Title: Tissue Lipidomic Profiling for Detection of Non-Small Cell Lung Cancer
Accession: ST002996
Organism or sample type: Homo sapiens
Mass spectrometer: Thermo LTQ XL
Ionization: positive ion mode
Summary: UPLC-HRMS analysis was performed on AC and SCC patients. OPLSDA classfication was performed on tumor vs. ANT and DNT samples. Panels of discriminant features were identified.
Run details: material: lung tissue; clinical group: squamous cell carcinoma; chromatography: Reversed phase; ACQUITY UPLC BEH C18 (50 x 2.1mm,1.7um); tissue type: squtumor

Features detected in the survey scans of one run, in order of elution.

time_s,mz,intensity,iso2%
841,838.714,4.8e6,-
841,769.702,1.9e6,-
841,900.668,1.9e6,-
841,659.595,1.8e6,-
841,656.583,1.4e6,-
841,932.745,1.2e6,-
841,1150.815,1.0e6,-
841,653.626,8.0e5,-
841,279.232,7.4e5,-
841,799.638,7.1e5,-
842,850.658,2.8e6,-
842,689.643,2.1e6,-
842,676.623,1.3e6,-
842,785.653,1.0e6,-
842,709.697,9.4e5,-
842,548.539,6.3e5,-
842,118.065,5.7e5,-
843,884.707,7.1e6,-
843,848.630,1.3e6,-
843,661.611,1.2e6,-
843,723.510,9.3e5,-
843,945.710,9.1e5,-
843,753.642,8.8e5,-
843,896.635,8.7e5,-
843,284.295,7.5e5,-
843,284.331,6.1e5,-
843,100.694,5.9e5,-
844,620.630,6.5e6,-
844,832.675,3.4e6,-
844,933.770,7.5e5,-
845,536.576,1.7e6,-
845,910.722,1.4e6,-
845,840.699,1.3e6,-
845,734.628,1.2e6,-
845,909.711,1.1e6,-
846,1000.768,1.5e6,-
846,720.697,1.2e6,-
846,877.655,1.1e6,-
846,988.763,9.6e5,-
846,689.589,9.1e5,-
846,358.368,7.3e5,-
846,214.180,6.2e5,-
846,759.222,5.7e5,-
848,815.634,5.0e6,-
848,684.626,3.2e6,-
848,1026.774,1.7e6,-
848,851.697,1.2e6,-
848,996.731,7.2e5,-
848,685.203,6.6e5,-
849,694.681,4.1e6,-
849,600.607,1.3e6,-
849,1076.787,1.2e6,-
849,646.547,7.6e5,-
850,692.656,2.2e6,-
850,902.698,1.7e6,-
850,690.641,1.0e6,-
851,862.667,4.1e6,-
851,744.649,3.2e6,-
851,600.506,9.2e5,-
851,667.526,8.7e5,-
851,659.406,8.1e5,-
851,565.567,7.8e5,-
851,144.982,7.3e5,-
852,673.573,5.7e6,27
852,771.615,3.8e6,-
852,760.618,2.2e6,-
852,688.621,1.6e6,-
852,1164.833,1.6e6,-
852,645.542,1.5e6,-
852,770.664,1.4e6,-
852,395.352,1.3e6,-
852,598.576,1.3e6,-
852,758.221,1.0e6,-
852,1077.790,8.5e5,-
852,1128.817,7.7e5,-
853,647.557,4.0e6,-
853,642.602,2.1e6,-
853,633.581,1.7e6,-
853,689.547,1.6e6,-
853,607.566,1.4e6,-
853,1102.803,1.4e6,-
855,760.647,5.0e6,-
855,826.712,4.9e6,-
855,660.663,4.6e6,15
855,715.563,1.6e6,-
855,668.594,1.2e6,-
855,808.701,1.1e6,-
855,1004.770,1.1e6,-
855,617.511,7.6e5,-
856,725.604,2.9e6,-
856,100.080,1.2e6,-
856,839.669,1.1e6,-
856,741.578,1.1e6,-
856,105.414,7.5e5,-
857,656.632,4.8e6,-
857,869.681,3.8e6,-
857,930.765,1.3e6,-
857,841.576,8.3e5,-
857,136.022,8.2e5,-
857,956.779,7.7e5,-
